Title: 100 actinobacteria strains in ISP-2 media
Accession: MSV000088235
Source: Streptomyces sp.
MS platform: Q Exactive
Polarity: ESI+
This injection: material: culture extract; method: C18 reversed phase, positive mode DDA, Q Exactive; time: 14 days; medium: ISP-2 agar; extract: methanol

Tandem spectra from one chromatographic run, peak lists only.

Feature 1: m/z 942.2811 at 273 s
208.0159 4
263.0582 12
305.0692 5
320.0798 4
347.0664 7
348.0739 8
349.0581 4
366.0859 7
435.1429 11
448.1152 4
449.1223 16
466.1252 66
467.1327 100
468.1362 9
473.0987 6
474.1067 4
479.1331 21
505.1468 4
506.1808 6
536.1906 72
537.1936 7
548.1906 22
564.1608 6
574.2062 16
592.1567 29
593.1636 26
626.2459 7
661.2147 67
662.2202 24
693.2028 5
726.1693 5
754.1658 7
855.2119 5
873.2227 19
874.2269 4
942.2808 6

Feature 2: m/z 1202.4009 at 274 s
193.9116 7
202.1434 15
219.0414 7
252.1958 9
256.9883 6
279.0911 6
320.0787 8
348.0743 11
405.1331 12
434.1104 7
435.1426 12
468.0474 7
597.1891 100
598.1916 11
612.0870 8
648.2390 7
666.2458 36
667.2485 7
709.2413 16
722.2093 14
723.2202 14
726.2436 9
729.3304 7
754.1574 6
778.3008 10
791.2698 10
792.2761 17
796.3110 72
797.3107 13
808.3109 13
834.3241 24
886.3634 13
921.3322 52
922.3404 32
953.3221 11
1072.3281 9

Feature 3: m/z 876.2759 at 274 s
159.0919 3
184.0967 7
263.0586 3
299.1423 9
316.1689 33
320.0798 5
348.0747 11
362.1743 22
366.0844 5
414.1449 10
435.1425 11
460.1496 5
471.2271 5
475.2307 3
526.1500 5
579.1768 4
597.1874 10
607.1735 4
648.2367 4
649.2190 5
666.2475 13
667.2499 3
676.2320 4
679.2302 12
691.2292 8
709.2418 100
710.2447 23
748.2889 4
760.2907 9
761.2903 4
778.2992 93
779.3026 19
789.2065 3
807.2203 9
858.2630 5
876.2741 23

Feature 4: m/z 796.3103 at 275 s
187.0900 8
204.1165 7
208.0156 3
250.1221 10
263.0578 2
308.0791 4
316.1691 4
319.1430 3
320.0797 8
348.0747 25
362.1745 2
366.0854 14
417.1324 3
435.1427 14
481.0952 4
526.1533 6
551.1837 4
567.1787 11
568.1706 2
568.1772 2
579.1788 8
580.1617 7
597.1896 100
598.1926 16
648.2371 3
649.2236 2
666.2474 24
667.2520 4
679.2316 2
697.2399 2
709.2418 17
710.2466 3
727.2530 5
766.2990 3
778.2995 4
796.3103 41

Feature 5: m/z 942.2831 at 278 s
263.0585 14
305.0685 5
308.0791 5
347.0672 4
348.0753 9
349.0586 5
366.0850 10
435.1419 10
437.1215 5
449.1219 15
466.1253 57
467.1330 100
468.1363 12
479.1331 18
505.1472 4
506.1803 4
536.1906 68
537.1949 8
548.1895 18
574.1452 5
574.2054 14
592.1571 31
593.1634 18
626.2450 6
631.2045 6
661.2147 64
662.2202 20
726.1699 8
754.1620 13
772.1724 3
798.2394 4
843.2096 7
855.2134 9
873.2239 33
874.2249 8
942.2797 16

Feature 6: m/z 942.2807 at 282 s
208.0155 3
263.0579 5
308.0791 4
320.0789 5
348.0747 8
366.0851 8
421.1276 2
435.1433 11
437.1223 4
449.1227 12
466.1250 9
467.1331 100
468.1360 10
479.1325 7
506.1792 5
536.1906 48
537.1948 6
548.1920 6
592.1569 7
593.1638 3
614.1053 3
661.2134 12
662.2192 3
714.1674 2
726.1698 12
727.1693 4
754.1652 15
772.1741 6
798.2338 3
841.2285 3
843.2137 6
855.2113 12
856.2092 2
873.2228 50
874.2282 12
942.2803 18

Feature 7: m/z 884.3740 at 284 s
202.1434 4
264.0441 4
325.0596 7
337.0599 3
342.0625 7
344.0781 4
353.0538 5
354.0605 3
365.1521 6
366.0862 4
367.1672 4
381.0731 26
382.0780 7
383.1631 11
394.0816 4
395.1627 8
398.0759 39
399.0799 4
411.1583 9
511.1117 18
512.1186 6
528.1417 100
529.1472 29
554.1228 4
568.2365 4
569.2416 21
597.2374 39
598.2378 6
668.1714 3
737.2289 3
738.2302 4
754.4082 3
775.7155 3
866.3611 26
867.3598 6
884.3736 66

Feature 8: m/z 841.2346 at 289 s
202.1434 3
208.0155 3
263.0582 9
307.0717 10
308.0797 43
309.0630 3
309.0829 3
320.0800 6
349.0593 3
350.0715 3
361.1428 5
365.0775 45
366.0852 55
367.0878 3
378.0849 4
391.1530 3
405.1324 3
417.1314 3
433.1034 5
434.1105 9
434.1360 2
435.1430 100
436.1465 10
447.1433 20
463.1125 5
473.1579 5
491.1107 9
492.1177 6
525.1979 4
560.1669 41
561.1722 12
714.1685 4
771.2614 7
772.1755 7
772.2621 4
841.2341 3

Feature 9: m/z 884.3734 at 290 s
114.0913 4
202.1438 5
228.0762 4
325.0598 8
326.0668 4
327.0744 7
342.0619 7
353.0524 5
354.0607 5
365.1531 4
366.0851 4
380.0648 5
381.0733 28
383.1620 12
394.0818 4
395.1624 4
398.0756 46
410.1732 4
411.1572 4
447.4188 4
467.1721 6
511.1135 29
512.1185 5
528.1414 100
529.1469 24
551.2302 4
568.2333 4
569.2445 17
596.2299 5
597.2369 38
598.2395 8
686.2124 4
786.8730 4
866.3618 28
867.3621 7
884.3716 62

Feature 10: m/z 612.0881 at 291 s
101.0595 1
121.1012 1
123.0804 1
202.1436 1
233.9927 1
245.9935 1
263.0524 3
342.0148 2
350.0416 1
354.0144 1
360.0240 4
372.0249 4
389.6531 1
449.0622 1
468.0457 34
469.0489 4
486.0564 15
487.0594 2
576.0990 1
577.1016 1
584.0933 1
612.0880 100

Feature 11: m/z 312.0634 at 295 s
209.0290 7
210.0129 3
237.0602 7
265.0551 34
266.0586 9
312.0639 100

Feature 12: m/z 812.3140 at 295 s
201.1232 7
202.1434 8
287.0197 13
298.0359 7
307.0491 7
309.0641 10
311.0595 7
324.0513 8
325.0593 11
326.0669 9
327.0748 8
342.0623 45
343.0656 6
353.0542 7
354.0589 6
366.0860 6
380.0631 6
381.0732 49
382.0794 6
394.0803 6
398.0755 83
399.0814 8
479.1746 7
481.1905 8
484.1276 11
497.1851 32
498.1879 10
511.1140 43
512.1146 8
525.1791 25
528.1408 100
529.1470 34
563.2054 6
591.1994 6
794.3052 23
812.3148 73

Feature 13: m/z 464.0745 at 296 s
109.0648 1
111.0804 1
113.0598 1
123.0805 2
224.0110 100
225.0145 6
241.0707 1
320.0322 30
321.0350 2
338.0433 2
446.0638 12
447.0669 2
464.0753 2

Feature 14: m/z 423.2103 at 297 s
112.0371 2
113.0597 1
115.0753 2
123.0800 1
154.0475 22
155.0426 2
184.0580 2
244.0793 1
249.1462 100
250.1496 8
344.1834 3
380.2045 39
381.2082 5
382.0863 1
423.2106 20

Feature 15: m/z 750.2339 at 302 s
114.0372 2
123.0804 1
124.9689 1
130.0862 2
149.0746 1
159.0587 6
192.0210 82
193.0246 4
243.1164 7
261.1270 12
300.1785 1
382.1513 6
392.1371 7
409.2559 1
435.1782 6
452.1407 100
453.1437 13
469.1316 1
605.3666 1
614.1099 1
620.7473 1
692.3334 1
732.4082 5

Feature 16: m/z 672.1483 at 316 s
109.0649 2
112.1389 1
115.0751 2
116.1506 1
123.0805 2
127.0390 2
131.0704 2
168.0212 18
180.0209 4
196.9530 1
258.0758 4
276.0417 4
288.0421 1
294.0526 100
295.0559 8
306.0526 32
307.0555 5
318.0530 3
366.0962 2
373.2124 3
384.1075 7
402.0732 11
414.0734 5
420.0845 77
421.0879 9
432.0845 85
433.0886 10
444.0841 3
497.7283 2
499.2445 2
505.7336 2
528.1041 4
540.1038 2
547.1110 2
558.1158 48
559.1193 8

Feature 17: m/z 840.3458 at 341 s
280.0379 6
287.0198 11
298.0353 5
309.0643 5
310.0349 5
324.0511 6
325.0590 10
326.0435 4
326.0655 9
327.0751 10
337.0590 4
341.1522 5
342.0622 29
353.0538 9
354.0621 5
366.0876 4
380.0648 7
381.0729 37
382.0790 8
394.0804 7
398.0758 66
399.0792 6
454.1165 7
484.1292 4
507.2056 5
509.2205 7
511.1124 33
525.2165 23
526.2187 4
528.1414 100
529.1477 28
553.2109 19
619.2319 5
822.3336 13
823.3376 6
840.3465 74

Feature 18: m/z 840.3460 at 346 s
264.0430 5
280.0384 4
287.0198 7
298.0358 4
310.0339 5
325.0594 12
326.0436 4
326.0667 10
327.0749 9
341.1519 6
342.0620 32
344.0769 4
353.0533 4
380.0648 5
381.0727 37
382.0780 8
394.0808 4
398.0757 57
399.0804 7
439.1024 3
454.1169 5
484.1281 6
509.2213 4
511.1129 32
512.1171 5
525.2156 28
526.2189 4
528.1412 100
529.1465 24
553.2107 19
554.2141 4
571.2210 4
619.2278 5
822.3377 13
823.3378 5
840.3456 51

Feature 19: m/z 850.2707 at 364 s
202.1434 2
239.0704 4
365.1021 3
408.1210 2
478.1415 2
479.1491 32
480.1517 5
481.1277 3
491.1494 18
492.1525 3
503.1489 4
521.1595 15
522.1620 2
533.1600 6
534.1622 2
539.1689 5
551.1689 2
587.1702 5
589.1490 2
604.1723 3
605.1807 100
606.1844 20
607.1593 7
608.1649 2
617.1815 10
629.1812 34
630.1840 6
641.1776 2
647.1915 34
648.1946 7
659.1902 5
665.2016 34
666.2035 6
731.2111 4
791.2337 2
795.5203 2

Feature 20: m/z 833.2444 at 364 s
239.0704 7
240.0781 2
365.1019 3
366.1086 2
478.1408 3
479.1490 59
480.1516 9
481.1284 4
491.1488 35
492.1520 6
493.1281 3
503.1494 7
515.1485 2
521.1593 21
522.1634 3
533.1595 8
539.1696 4
551.1704 2
563.1730 2
587.1697 6
588.1727 2
589.1491 3
604.1742 5
605.1807 100
606.1843 17
607.1597 6
617.1802 9
629.1810 32
630.1846 8
641.1808 2
647.1915 24
648.1952 4
659.1920 5
661.1699 2
665.2026 12
666.2029 2

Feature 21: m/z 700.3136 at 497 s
659.2872 100
660.2903 23
700.3137 16

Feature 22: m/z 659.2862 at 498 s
107.0854 4
109.1010 5
113.0595 4
121.0623 4
121.1011 5
123.0414 11
123.0802 9
137.0573 11
181.0836 6
197.0785 10
207.0993 4
209.0786 6
221.1147 4
223.0936 4
237.1099 6
247.0495 4
267.1190 6
310.2559 4
327.7379 4
329.1577 4
469.9036 4
659.2861 100

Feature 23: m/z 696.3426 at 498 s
113.0596 1
123.0416 2
123.0804 1
181.0833 1
197.0781 1
337.0238 2
393.0857 3
469.1177 2
525.1799 25
526.1827 4
581.2427 100
582.2461 17
637.3053 32
638.3090 7

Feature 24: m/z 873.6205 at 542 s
123.0415 1
315.1558 3
441.2976 100
442.3011 9
455.3131 97
456.3163 12
482.3239 3
496.3394 3

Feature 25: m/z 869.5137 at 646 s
226.9517 2
268.9799 2
286.9904 100
287.9937 4
305.0010 4
328.0171 4
437.2042 1
599.2581 1
869.5128 33

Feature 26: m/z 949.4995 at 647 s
107.9166 1
158.9644 3
164.9300 1
185.8032 1
198.8071 1
200.9529 3
226.9515 12
240.9674 5
254.9832 2
268.9806 2
270.9779 2
271.0164 4
281.9666 1
286.9904 100
287.9941 4
292.9986 9
305.0016 4
308.9720 13
326.9828 2
328.0172 4
336.9277 5
376.9420 3
390.9590 2
404.9148 2
421.2449 1
430.9138 3
446.1710 1
472.8996 2
547.6808 1
881.5120 99
882.5151 25
897.5405 2
898.5342 2

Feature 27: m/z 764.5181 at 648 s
109.1012 1
111.1168 1
123.0418 1
123.1169 1
124.9375 1
137.1326 1
156.0423 1
158.9644 2
167.9799 10
170.0164 1
181.9962 1
185.9901 5
186.9933 1
198.9747 1
226.9515 4
240.9673 1
329.2428 2
341.3045 1
355.3213 2
401.2067 1
415.2226 8
416.2264 1
443.2542 2
466.2318 1
480.2462 7
508.2784 2
575.5005 1
587.1345 1
609.5457 26
610.5485 6
623.5604 3
721.4771 4
722.4769 1
734.3612 1
755.6725 1
764.5179 100
